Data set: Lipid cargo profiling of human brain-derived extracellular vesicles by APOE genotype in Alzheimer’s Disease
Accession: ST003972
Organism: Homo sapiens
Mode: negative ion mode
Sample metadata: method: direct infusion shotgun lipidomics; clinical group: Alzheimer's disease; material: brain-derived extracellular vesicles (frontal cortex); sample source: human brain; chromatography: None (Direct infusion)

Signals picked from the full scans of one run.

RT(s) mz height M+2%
2 857.542 2.9e5 -
2 827.560 2.7e5 -
2 831.525 1.7e5 -
2 792.554 1.4e5 -
2 824.663 1.4e5 -
2 644.503 1.2e5 -
2 828.509 1.0e5 -
2 796.601 1.0e5 -
3 599.529 1.0e6 -
3 571.498 6.9e5 -
3 826.679 1.5e5 -
3 878.523 1.4e5 -
3 859.534 1.3e5 -
3 755.579 1.1e5 -
3 856.644 9.6e4 -
3 845.539 7.9e4 -
3 809.672 7.7e4 -
3 788.584 7.6e4 -
3 756.593 7.6e4 -
3 627.560 6.5e5 -
3 752.558 1.1e5 -
3 833.631 8.1e4 -
3 887.516 7.7e4 -
3 739.510 7.5e4 -
4 828.563 1.3e5 -
4 924.646 1.1e5 -
4 600.531 3.9e5 -
4 746.513 1.3e5 -
4 880.611 1.0e5 -
4 594.342 9.1e4 -
5 808.668 1.7e5 -
5 886.513 1.5e5 -
5 819.616 9.3e4 -
5 812.663 8.6e4 -
5 632.492 8.0e4 -
5 830.522 3.1e5 -
5 818.490 2.5e5 -
5 827.682 9.5e4 -
5 658.573 8.2e4 -
5 790.597 7.9e4 -
6 792.555 1.6e5 -
6 823.566 8.6e4 -
6 607.935 9.8e4 -
6 772.521 9.7e4 -
6 699.478 9.4e4 -
6 559.953 9.4e4 -
6 800.506 8.5e4 -
6 592.363 8.2e4 -
6 855.506 7.9e4 -
6 769.503 7.6e4 -
7 714.302 9.4e4 -
8 804.539 9.8e4 -
8 890.687 1.2e5 -
8 592.950 9.8e4 -
8 796.601 9.4e4 -
9 884.570 1.5e5 -
9 794.568 1.3e5 -
9 799.531 1.2e5 -
9 845.538 7.9e4 -
9 819.633 7.5e4 -
9 860.674 1.7e5 -
9 659.539 1.0e5 -
9 819.536 9.2e4 -
9 846.622 9.0e4 -
9 636.352 8.8e4 -
9 718.537 7.4e4 -
10 859.533 1.2e5 -
10 780.590 9.6e4 -
10 781.573 8.8e4 -
10 870.624 8.7e4 -
10 737.997 8.6e4 -
10 630.208 7.6e4 -
10 852.506 2.9e5 -
10 854.502 2.0e5 -
10 819.493 1.3e5 -
10 772.535 1.0e5 -
10 765.526 1.0e5 -
11 782.548 7.5e4 -
11 870.660 8.8e4 -
11 783.536 8.6e4 -
12 724.529 8.7e4 -
12 709.442 7.8e4 -
13 949.530 1.0e5 -
13 699.479 1.0e5 -
13 692.943 7.9e4 -
13 727.529 7.4e4 -
14 798.566 1.2e5 -
14 859.535 1.2e5 -
14 778.540 7.8e4 -
14 861.597 8.6e4 -
15 943.805 7.7e4 -
15 790.538 2.3e5 -
15 760.552 1.5e5 -
15 848.596 7.6e4 -
16 853.510 1.8e5 -
16 752.559 1.1e5 -
16 859.628 9.5e4 -
16 799.566 9.4e4 -
16 861.679 9.2e4 -
16 906.660 9.1e4 -
16 880.538 8.1e4 -
16 828.489 7.5e4 -
16 723.518 7.7e4 -
16 692.944 7.3e4 -
17 728.525 1.2e5 -
17 819.616 1.1e5 -
17 751.529 7.7e4 -
18 854.522 1.1e5 -
18 823.566 1.0e5 -
18 848.501 7.8e4 -
19 860.657 1.2e5 -
19 769.503 9.0e4 -
19 898.509 9.8e4 -
20 859.534 1.2e5 -
20 803.527 1.2e5 -
20 832.608 9.3e4 -
20 920.614 8.5e4 -
20 879.671 8.4e4 -
20 827.495 8.1e4 -
20 856.500 7.4e4 -
20 887.658 7.4e4 -
20 837.549 3.8e5 -
20 863.640 2.7e5 -
20 832.645 2.4e5 -
20 722.514 1.4e5 -
20 790.597 1.1e5 -
20 837.624 1.0e5 -
20 686.605 1.0e5 -
20 763.511 9.6e4 -
20 614.529 9.4e4 -
20 765.553 8.9e4 -
20 727.529 8.8e4 -
20 658.573 8.4e4 -
20 740.523 7.8e4 -
20 671.595 7.8e4 -
20 830.554 7.7e4 -
21 738.506 1.5e5 -
21 846.505 1.3e5 -
21 830.629 1.2e5 -
21 846.622 1.0e5 -
21 845.632 1.0e5 -
21 813.585 1.0e5 -
21 965.561 9.2e4 -
21 812.509 9.1e4 -
21 752.559 9.0e4 -
21 755.580 8.7e4 -
21 816.613 8.5e4 -
21 711.627 8.4e4 -
21 653.493 7.5e4 -
21 814.525 1.6e5 -
21 798.566 1.3e5 -
21 876.589 1.3e5 -
21 772.521 1.1e5 -
21 826.560 1.1e5 -
21 850.523 8.8e4 -
21 842.550 7.8e4 -
21 825.933 7.3e4 -
22 792.555 1.5e5 -
22 762.507 1.1e5 -
23 742.941 8.8e4 -
23 692.944 7.7e4 -
23 630.208 7.4e4 -
25 739.510 1.0e5 -
26 878.632 1.0e5 -
26 699.981 7.5e4 -
26 764.538 1.3e5 -
26 851.660 1.1e5 -
26 865.504 9.4e4 -
26 870.551 9.2e4 -
26 715.004 8.9e4 -
26 781.573 8.8e4 -
26 723.518 8.7e4 -
26 819.537 8.5e4 -
26 799.567 8.4e4 -
26 856.645 8.2e4 -
26 756.555 8.0e4 -
26 761.554 7.7e4 -
26 943.805 7.4e4 -
27 886.655 8.1e4 -
27 782.568 8.6e4 -
28 847.627 7.4e4 -
29 802.522 2.1e5 -
29 699.479 1.1e5 -
29 659.948 9.0e4 -
29 592.363 8.4e4 -
29 870.660 8.0e4 -
29 788.583 8.0e4 -
29 828.507 7.8e4 -
29 912.569 7.4e4 -
29 792.938 7.3e4 -
30 906.660 9.8e4 -
30 882.517 9.0e4 -
30 817.505 8.3e4 -
30 723.498 8.3e4 -
31 752.559 1.1e5 -
31 658.573 9.4e4 -
31 559.954 1.2e5 -
31 592.950 1.1e5 -
31 737.511 1.1e5 -
31 855.506 9.3e4 -
31 891.689 7.5e4 -
32 859.534 1.2e5 -
32 743.488 9.3e4 -
33 931.638 8.7e4 -
33 802.523 1.8e5 -
33 601.461 8.2e4 -
33 902.549 7.7e4 -
33 614.529 7.6e4 -
33 773.554 7.4e4 -
34 960.937 7.5e4 -
36 826.559 7.8e4 -
36 871.536 7.3e4 -
37 806.532 1.3e5 -
37 739.005 8.9e4 -
38 659.948 9.8e4 -
38 825.933 7.5e4 -
39 686.605 7.6e4 -
39 786.568 2.7e5 -
39 796.601 9.3e4 -
39 698.471 7.6e4 -
40 784.514 8.6e4 -
40 709.442 7.6e4 -
41 832.515 7.8e4 -
42 837.548 3.5e5 -
42 699.981 8.9e4 -
43 798.565 9.7e4 -
43 906.660 7.6e4 -
43 805.544 8.0e4 -
43 842.550 7.7e4 -
44 773.554 8.0e4 -
44 723.480 7.6e4 -
47 859.533 1.2e5 -
47 751.529 1.2e5 -
47 727.529 9.3e4 -
47 655.564 8.6e4 -
47 562.315 8.3e4 -
47 594.342 7.9e4 -
47 723.518 7.8e4 -
48 714.302 9.9e4 -
48 794.568 1.0e5 -
48 931.639 8.8e4 -
48 570.466 8.2e4 -
48 878.631 8.2e4 -
48 781.522 8.2e4 -
48 870.660 8.0e4 -
48 753.505 7.7e4 -
49 761.554 7.7e4 -
49 792.555 1.1e5 -
49 686.605 8.5e4 -
49 832.609 7.5e4 -
50 739.005 9.0e4 -
52 799.566 7.4e4 -
52 841.537 7.9e4 -
53 845.538 7.9e4 -
53 715.004 7.6e4 -
56 772.522 1.0e5 -
56 805.522 7.9e4 -
56 788.582 7.7e4 -
56 837.548 3.7e5 -
56 806.532 1.4e5 -
56 859.534 1.3e5 -
56 642.947 1.0e5 -
56 658.573 7.8e4 -
56 812.509 7.5e4 -
57 876.590 7.8e4 -
58 906.660 9.5e4 -
58 819.616 8.5e4 -
58 755.580 8.0e4 -
58 653.493 7.3e4 -
59 837.549 4.4e5 -
59 798.531 1.2e5 -
59 752.559 1.1e5 -
59 699.981 9.6e4 -
59 572.501 8.9e4 -
59 692.944 8.5e4 -
59 947.515 8.1e4 -
59 860.538 7.7e4 -
59 723.981 7.5e4 -
59 813.585 9.9e4 -
59 778.540 8.1e4 -
59 830.553 7.8e4 -
59 601.461 7.4e4 -
61 773.554 9.2e4 -
61 826.558 8.1e4 -
61 850.524 8.0e4 -
61 761.554 7.6e4 -
62 992.925 9.1e4 -
62 931.639 7.7e4 -
64 845.538 8.8e4 -
64 642.947 8.6e4 -
64 698.974 8.1e4 -
64 658.573 8.8e4 -
64 943.805 8.8e4 -
64 781.521 8.0e4 -
64 583.288 7.6e4 -
64 737.997 7.5e4 -
64 837.624 7.4e4 -
64 622.373 7.3e4 -
65 859.535 1.3e5 -
65 912.569 7.7e4 -
66 794.568 7.6e4 -
67 714.501 1.1e5 -
67 821.536 7.7e4 -
68 965.562 7.6e4 -
70 859.533 1.1e5 -
70 753.505 8.5e4 -
71 692.944 8.1e4 -
71 630.208 7.6e4 -
72 765.553 1.1e5 -
72 856.645 7.3e4 -
77 698.472 9.2e4 -
77 845.538 8.6e4 -
77 882.516 9.1e4 -
78 729.545 7.3e4 -
78 784.510 9.7e4 -
79 826.558 9.2e4 -
79 592.363 7.8e4 -
80 659.948 8.1e4 -
81 799.566 7.6e4 -
81 886.655 7.4e4 -
83 792.938 9.2e4 -
83 723.982 8.5e4 -
84 878.631 9.4e4 -
85 965.562 7.9e4 -
85 854.521 7.3e4 -
85 686.605 1.2e5 -
85 874.675 1.0e5 -
85 784.507 9.2e4 -
85 699.981 9.0e4 -
85 799.566 8.6e4 -
87 823.566 8.8e4 -
87 653.493 8.8e4 -
87 842.550 7.7e4 -
87 942.928 7.6e4 -
88 592.950 8.6e4 -
88 587.319 8.2e4 -
88 826.558 7.8e4 -
89 832.609 7.9e4 -
89 792.555 1.2e5 -
89 850.524 9.0e4 -
89 805.542 7.4e4 -
90 723.982 7.7e4 -
94 837.549 3.6e5 -
94 743.488 9.6e4 -
94 861.597 8.2e4 -
94 556.305 7.5e4 -
95 722.514 1.3e5 -
95 699.479 1.2e5 -
95 653.493 7.5e4 -
96 918.670 1.7e5 -
96 709.442 7.3e4 -
97 832.609 8.1e4 -
97 659.539 9.7e4 -
97 879.671 8.0e4 -
97 788.583 7.9e4 -
97 773.554 7.8e4 -
98 794.568 1.1e5 -
98 830.520 7.8e4 -
98 943.806 7.8e4 -
98 698.472 7.8e4 -
98 872.640 7.5e4 -
102 812.509 1.0e5 -
102 743.488 8.7e4 -
102 845.539 1.1e5 -
102 752.559 1.1e5 -
102 871.535 9.7e4 -
102 727.529 8.8e4 -
102 739.510 8.3e4 -
102 592.363 8.2e4 -
102 725.477 8.1e4 -
102 715.004 8.0e4 -
102 753.506 7.5e4 -
103 846.505 9.8e4 -
103 723.480 8.2e4 -
103 796.600 8.1e4 -
103 821.536 7.9e4 -
103 772.521 1.1e5 -
103 800.508 9.8e4 -
103 764.538 9.0e4 -
103 632.492 8.4e4 -
103 761.554 7.4e4 -
104 792.555 1.3e5 -
104 798.565 1.1e5 -
104 859.629 9.0e4 -
104 799.532 7.8e4 -
104 601.461 7.3e4 -
104 876.590 1.1e5 -
104 772.535 9.7e4 -
104 819.616 8.0e4 -
105 592.950 8.1e4 -
106 847.628 7.4e4 -
106 859.535 1.4e5 -
107 755.543 7.9e4 -
107 587.319 7.6e4 -
107 698.472 7.4e4 -
108 622.373 9.9e4 -
108 886.655 7.6e4 -
108 723.981 7.7e4 -
109 918.669 2.2e5 -
109 909.642 1.0e5 -
